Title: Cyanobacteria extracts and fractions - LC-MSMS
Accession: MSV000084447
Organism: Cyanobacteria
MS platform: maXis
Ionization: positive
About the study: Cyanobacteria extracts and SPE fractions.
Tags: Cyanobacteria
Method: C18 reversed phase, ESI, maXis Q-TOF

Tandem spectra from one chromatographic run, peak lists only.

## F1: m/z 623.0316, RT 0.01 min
623.0317 = 1.00 | 540.0041 = 0.85 | 477.9849 = 0.33 | 558.0155 = 0.28 | 393.9642 = 0.21 | 475.9903 = 0.20 | 455.9828 = 0.19 | 413.9709 = 0.12 | 415.9660 = 0.12 | 541.0062 = 0.10 | 331.9442 = 0.10 | 351.9507 = 0.08 | 289.9321 = 0.07 | 457.9784 = 0.06 | 353.9465 = 0.05 | 269.9229 = 0.04 | 559.0161 = 0.04 | 395.9604 = 0.04 | 478.9849 = 0.04 | 373.9576 = 0.04 | 333.9388 = 0.04 | 329.9485 = 0.04

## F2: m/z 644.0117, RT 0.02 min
644.0117 = 1.00 | 602.0253 = 0.28 | 327.2270 = 0.11 | 622.0250 = 0.11 | 158.9417 = 0.06 | 340.1886 = 0.06 | 525.7733 = 0.06 | 477.9870 = 0.05 | 130.9800 = 0.05 | 212.9340 = 0.05 | 341.1956 = 0.05

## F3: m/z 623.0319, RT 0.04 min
623.0318 = 1.00 | 540.0040 = 0.86 | 477.9854 = 0.32 | 558.0157 = 0.29 | 393.9633 = 0.19 | 455.9832 = 0.18 | 475.9895 = 0.17 | 413.9709 = 0.12 | 415.9675 = 0.11 | 331.9434 = 0.10 | 541.0067 = 0.09 | 351.9514 = 0.07 | 289.9315 = 0.06 | 457.9786 = 0.05 | 395.9597 = 0.04 | 269.9240 = 0.04 | 290.9160 = 0.04 | 291.9271 = 0.04

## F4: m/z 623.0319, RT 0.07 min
623.0322 = 1.00 | 540.0041 = 0.85 | 477.9856 = 0.35 | 558.0157 = 0.28 | 393.9637 = 0.20 | 475.9907 = 0.18 | 455.9830 = 0.15 | 413.9709 = 0.13 | 415.9667 = 0.13 | 331.9449 = 0.09 | 351.9504 = 0.09 | 541.0071 = 0.09 | 289.9314 = 0.06 | 457.9797 = 0.06 | 353.9471 = 0.05 | 290.9162 = 0.04 | 269.9244 = 0.04 | 478.9827 = 0.04

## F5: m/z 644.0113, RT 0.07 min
644.0097 = 1.00 | 602.0259 = 0.37 | 325.2028 = 0.07 | 327.2208 = 0.07 | 582.0132 = 0.05 | 603.0050 = 0.05

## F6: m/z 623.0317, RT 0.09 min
623.0317 = 1.00 | 540.0042 = 0.88 | 477.9857 = 0.35 | 558.0154 = 0.27 | 393.9633 = 0.20 | 475.9903 = 0.20 | 455.9834 = 0.16 | 413.9709 = 0.13 | 331.9443 = 0.11 | 415.9666 = 0.11 | 541.0065 = 0.11 | 351.9512 = 0.08 | 289.9309 = 0.06 | 457.9781 = 0.06 | 291.9260 = 0.04 | 290.9161 = 0.04 | 333.9402 = 0.04 | 478.9840 = 0.04 | 287.9354 = 0.04 | 353.9464 = 0.04

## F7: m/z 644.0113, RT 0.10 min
644.0107 = 1.00 | 602.0221 = 0.34 | 639.9745 = 0.12 | 325.2048 = 0.09 | 622.0219 = 0.08 | 619.9630 = 0.07 | 603.0251 = 0.07 | 161.1084 = 0.07 | 325.1489 = 0.05 | 339.1812 = 0.05 | 90.9470 = 0.05

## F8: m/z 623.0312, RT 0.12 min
623.0318 = 1.00 | 540.0036 = 0.79 | 477.9852 = 0.30 | 558.0150 = 0.23 | 393.9641 = 0.17 | 475.9893 = 0.17 | 455.9825 = 0.15 | 413.9706 = 0.11 | 415.9660 = 0.11 | 331.9438 = 0.10 | 541.0050 = 0.09 | 351.9519 = 0.07 | 289.9318 = 0.06 | 457.9796 = 0.05 | 269.9238 = 0.04 | 478.9858 = 0.04 | 125.9672 = 0.04 | 333.9388 = 0.04

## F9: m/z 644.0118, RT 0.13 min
644.0097 = 1.00 | 602.0187 = 0.58 | 622.0221 = 0.10 | 446.9176 = 0.06 | 603.0259 = 0.06 | 325.2059 = 0.05 | 390.8627 = 0.05 | 421.8787 = 0.05 | 455.9750 = 0.05 | 579.9961 = 0.04 | 318.9791 = 0.04

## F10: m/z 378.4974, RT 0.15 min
339.1830 = 1.00 | 357.1914 = 0.17 | 340.1830 = 0.08 | 203.1276 = 0.06 | 291.3477 = 0.06 | 376.2103 = 0.06 | 334.8900 = 0.06 | 121.0748 = 0.05 | 205.8873 = 0.05 | 351.9539 = 0.05 | 148.9897 = 0.05 | 120.0582 = 0.05 | 131.0490 = 0.05

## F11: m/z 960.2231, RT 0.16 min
644.0106 = 1.00 | 339.1832 = 0.71 | 341.1989 = 0.48 | 357.1938 = 0.17 | 645.0147 = 0.15 | 340.1859 = 0.14 | 342.2039 = 0.13 | 343.2119 = 0.05 | 646.0276 = 0.05 | 622.0312 = 0.04 | 805.6265 = 0.03 | 625.1042 = 0.02 | 358.1955 = 0.02 | 299.0541 = 0.02

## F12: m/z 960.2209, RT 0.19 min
644.0129 = 1.00 | 339.1840 = 0.56 | 341.1993 = 0.48 | 340.1898 = 0.15 | 357.1969 = 0.14 | 645.0104 = 0.08 | 343.2137 = 0.05 | 342.2039 = 0.05 | 358.1985 = 0.03 | 299.0478 = 0.03 | 642.8604 = 0.02 | 498.7655 = 0.02

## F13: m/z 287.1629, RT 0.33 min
105.0430 = 1.00 | 152.9267 = 0.19 | 148.0521 = 0.16 | 106.0469 = 0.12 | 130.9770 = 0.11 | 170.9385 = 0.07 | 137.8999 = 0.06 | 130.0392 = 0.05 | 121.0407 = 0.05 | 136.9516 = 0.04 | 213.1488 = 0.04 | 103.0265 = 0.03 | 167.0012 = 0.03 | 112.9631 = 0.03 | 148.9890 = 0.03 | 150.9846 = 0.03 | 122.0444 = 0.03 | 79.0240 = 0.03 | 122.0709 = 0.03 | 130.1355 = 0.03 | 159.0975 = 0.02 | 191.0387 = 0.02

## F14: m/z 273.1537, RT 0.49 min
273.1542 = 1.00 | 136.9516 = 0.26 | 154.9627 = 0.11 | 271.1422 = 0.07 | 109.0362 = 0.07 | 158.9071 = 0.06 | 188.9008 = 0.06 | 210.9377 = 0.06 | 196.0762 = 0.05 | 58.9295 = 0.05 | 212.9313 = 0.04 | 176.9211 = 0.04 | 105.0435 = 0.04 | 172.9777 = 0.04 | 212.0576 = 0.04

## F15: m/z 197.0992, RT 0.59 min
133.0774 = 1.00 | 105.0428 = 0.73 | 107.0584 = 0.41 | 91.0259 = 0.37 | 179.0859 = 0.32 | 161.0756 = 0.27 | 135.0931 = 0.12 | 93.0407 = 0.12 | 131.0617 = 0.11 | 134.0821 = 0.10 | 117.0443 = 0.10 | 197.0975 = 0.08 | 146.0496 = 0.08 | 119.0589 = 0.08 | 95.0207 = 0.07 | 119.0320 = 0.06 | 162.0775 = 0.06 | 79.0254 = 0.05 | 109.0369 = 0.05 | 109.0729 = 0.05 | 106.0454 = 0.04 | 143.0630 = 0.04

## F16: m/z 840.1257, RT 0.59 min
644.0109 = 1.00 | 219.0841 = 0.19 | 645.0123 = 0.14 | 237.0938 = 0.03 | 838.2055 = 0.03 | 220.0853 = 0.02

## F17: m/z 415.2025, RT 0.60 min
219.0827 = 1.00 | 237.0945 = 0.20 | 220.0863 = 0.13 | 238.0988 = 0.05 | 152.9269 = 0.02 | 170.9362 = 0.02 | 221.0904 = 0.02

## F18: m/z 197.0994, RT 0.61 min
133.0778 = 1.00 | 105.0435 = 0.80 | 91.0257 = 0.49 | 179.0878 = 0.49 | 161.0753 = 0.34 | 107.0588 = 0.30 | 93.0411 = 0.25 | 134.0819 = 0.18 | 135.0934 = 0.17 | 119.0601 = 0.16 | 131.0618 = 0.14 | 146.0511 = 0.12 | 79.0246 = 0.11 | 117.0458 = 0.09 | 109.0398 = 0.09 | 137.0717 = 0.07 | 128.0395 = 0.06 | 180.0960 = 0.05 | 81.0415 = 0.05 | 108.0629 = 0.05 | 118.0518 = 0.05 | 195.1662 = 0.05

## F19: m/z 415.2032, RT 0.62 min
219.0821 = 1.00 | 237.0940 = 0.22 | 220.0852 = 0.10 | 339.1892 = 0.10 | 331.2091 = 0.08 | 232.9198 = 0.07 | 130.9762 = 0.07 | 199.0595 = 0.06 | 373.1896 = 0.06 | 170.9344 = 0.06 | 176.9175 = 0.06 | 337.0590 = 0.06 | 162.8981 = 0.06 | 230.9480 = 0.06 | 310.9073 = 0.05 | 189.0355 = 0.05 | 201.1084 = 0.05 | 100.9764 = 0.05 | 240.1062 = 0.05 | 301.0948 = 0.05 | 168.9420 = 0.05 | 240.8940 = 0.05

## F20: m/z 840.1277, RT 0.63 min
222.0935 = 1.00 | 644.0110 = 0.50 | 219.0813 = 0.14 | 645.0206 = 0.09 | 223.0952 = 0.07 | 838.2021 = 0.05 | 837.1876 = 0.04 | 220.0838 = 0.03 | 240.1037 = 0.02 | 622.0170 = 0.02

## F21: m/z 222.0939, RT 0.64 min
222.0930 = 1.00 | 84.9305 = 0.25 | 134.9328 = 0.15 | 191.0391 = 0.06 | 78.9930 = 0.06 | 137.0368 = 0.06 | 160.9787 = 0.05 | 176.9616 = 0.05 | 98.9493 = 0.05 | 132.9371 = 0.05 | 156.9988 = 0.04 | 180.9645 = 0.04 | 208.0667 = 0.04 | 187.0984 = 0.04 | 103.9794 = 0.04 | 157.0242 = 0.04 | 81.0035 = 0.04

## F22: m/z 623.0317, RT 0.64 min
623.0317 = 1.00 | 540.0038 = 0.78 | 477.9847 = 0.29 | 558.0139 = 0.25 | 393.9636 = 0.15 | 475.9897 = 0.14 | 455.9820 = 0.12 | 415.9672 = 0.10 | 413.9705 = 0.09 | 541.0065 = 0.08 | 331.9442 = 0.08 | 351.9519 = 0.05 | 289.9319 = 0.04 | 457.9785 = 0.04

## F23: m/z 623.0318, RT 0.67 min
623.0323 = 1.00 | 540.0038 = 0.77 | 477.9858 = 0.28 | 558.0142 = 0.27 | 475.9908 = 0.18 | 393.9634 = 0.15 | 455.9825 = 0.13 | 415.9666 = 0.11 | 413.9708 = 0.10 | 541.0075 = 0.10 | 331.9431 = 0.07 | 351.9517 = 0.04 | 457.9801 = 0.04 | 289.9312 = 0.04

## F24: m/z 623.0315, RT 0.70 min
623.0319 = 1.00 | 540.0044 = 0.76 | 477.9848 = 0.29 | 558.0150 = 0.24 | 393.9632 = 0.16 | 475.9896 = 0.15 | 455.9827 = 0.14 | 413.9704 = 0.10 | 415.9654 = 0.09 | 541.0060 = 0.09 | 331.9444 = 0.08 | 351.9512 = 0.05 | 289.9316 = 0.05 | 457.9794 = 0.04

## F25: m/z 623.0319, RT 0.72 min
623.0319 = 1.00 | 540.0042 = 0.74 | 477.9852 = 0.27 | 558.0146 = 0.26 | 393.9637 = 0.16 | 475.9908 = 0.15 | 455.9829 = 0.14 | 413.9718 = 0.11 | 415.9654 = 0.09 | 331.9449 = 0.09 | 541.0071 = 0.09 | 351.9507 = 0.05 | 289.9326 = 0.05 | 457.9799 = 0.04

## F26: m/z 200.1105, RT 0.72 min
70.0334 = 1.00 | 130.0623 = 0.87 | 176.9628 = 0.22 | 71.0379 = 0.10 | 128.9265 = 0.10 | 140.9356 = 0.08 | 194.9764 = 0.06 | 113.9409 = 0.06 | 112.0509 = 0.06 | 131.0674 = 0.05 | 116.9464 = 0.05 | 158.9518 = 0.05 | 91.0263 = 0.05 | 72.9046 = 0.05

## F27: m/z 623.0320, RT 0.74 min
623.0319 = 1.00 | 540.0039 = 0.81 | 477.9851 = 0.29 | 558.0150 = 0.24 | 475.9898 = 0.17 | 393.9641 = 0.17 | 455.9825 = 0.16 | 415.9657 = 0.12 | 413.9711 = 0.11 | 541.0064 = 0.09 | 331.9436 = 0.08 | 351.9512 = 0.07 | 289.9316 = 0.06 | 457.9789 = 0.05 | 395.9603 = 0.04 | 478.9847 = 0.04 | 287.9339 = 0.03 | 290.9154 = 0.03 | 353.9471 = 0.03

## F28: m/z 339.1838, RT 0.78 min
337.2254 = 1.00 | 213.9632 = 0.45 | 277.8631 = 0.40 | 292.8888 = 0.40 | 336.2231 = 0.27 | 105.0433 = 0.25 | 294.8877 = 0.20 | 211.9627 = 0.18 | 279.8614 = 0.18 | 106.0469 = 0.14 | 198.9371 = 0.09 | 278.8657 = 0.07 | 188.8992 = 0.07 | 196.9437 = 0.07 | 331.1995 = 0.06 | 103.0281 = 0.06 | 339.1879 = 0.06 | 170.9408 = 0.06 | 280.8646 = 0.06 | 295.8898 = 0.05 | 293.8952 = 0.05 | 162.9519 = 0.05

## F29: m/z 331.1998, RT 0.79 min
331.1994 = 1.00 | 329.1827 = 0.24 | 136.9513 = 0.15 | 105.0414 = 0.06 | 147.0590 = 0.04 | 170.9379 = 0.03 | 148.9901 = 0.03 | 159.0939 = 0.03 | 188.9014 = 0.03 | 274.0417 = 0.03 | 176.0611 = 0.03 | 199.0952 = 0.03 | 158.0873 = 0.03 | 84.9300 = 0.03 | 261.1042 = 0.03 | 298.1678 = 0.03 | 118.0487 = 0.02

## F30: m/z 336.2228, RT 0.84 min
336.2213 = 1.00 | 105.0430 = 0.63 | 211.9679 = 0.11 | 106.0473 = 0.09 | 200.9579 = 0.05 | 145.0824 = 0.04 | 93.0416 = 0.04 | 172.0913 = 0.04 | 109.0740 = 0.04 | 159.0920 = 0.04 | 148.9932 = 0.04 | 107.0582 = 0.04 | 117.0446 = 0.03 | 274.8619 = 0.03 | 134.0715 = 0.03 | 253.1520 = 0.03 | 111.0512 = 0.03 | 162.1165 = 0.03 | 180.9120 = 0.03 | 186.9008 = 0.03 | 123.0558 = 0.03 | 214.8987 = 0.03
